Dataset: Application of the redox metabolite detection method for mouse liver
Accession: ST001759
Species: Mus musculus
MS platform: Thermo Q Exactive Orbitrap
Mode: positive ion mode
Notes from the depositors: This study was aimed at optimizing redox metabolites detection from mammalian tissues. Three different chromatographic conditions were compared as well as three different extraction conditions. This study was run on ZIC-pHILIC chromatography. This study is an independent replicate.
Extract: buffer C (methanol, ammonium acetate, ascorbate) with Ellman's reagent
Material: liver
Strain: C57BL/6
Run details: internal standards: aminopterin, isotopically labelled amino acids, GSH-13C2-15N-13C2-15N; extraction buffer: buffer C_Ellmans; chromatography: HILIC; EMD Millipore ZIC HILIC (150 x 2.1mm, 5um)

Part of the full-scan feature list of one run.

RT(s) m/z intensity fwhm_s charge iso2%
1239 370.753 2.7e4 21 - -
1239 476.718 2.4e4 26 - -
1239 332.843 2.4e4 29 - -
1239 436.771 2.2e4 33 - -
1239 186.113 1.7e4 17 - -
1239 143.070 1.7e4 11 - -
1240 243.980 8.8e4 41 - -
1240 420.751 7.6e4 27 - -
1240 250.897 4.3e4 29 - -
1240 260.857 3.9e4 38 - -
1240 254.865 3.2e4 30 - -
1240 138.919 2.8e4 30 - -
1240 560.725 2.4e4 27 - -
1240 462.741 2.1e4 26 - -
1240 247.226 1.9e4 15 - -
1240 371.101 1.9e4 14 - -
1240 410.819 1.8e4 21 - -
1242 151.075 2.5e4 20 - -
1242 173.165 2.1e4 36 - -
1243 372.781 4.1e4 32 - -
1243 218.891 2.9e4 39 - -
1243 153.102 1.7e4 11 - -
1245 139.018 6.3e4 12 - -
1245 165.091 1.9e4 30 - -
1246 194.877 7.6e4 36 - -
1246 104.107 7.2e4 8 - -
1246 164.128 2.9e4 18 - -
1246 98.984 2.9e4 23 - -
1246 185.092 2.6e4 54 - -
1246 139.087 2.1e4 51 - -
1246 332.331 1.9e4 14 - -
1248 120.089 1.7e4 17 - -
1249 87.044 2.1e4 78 - -
1251 139.018 5.9e4 6 - -
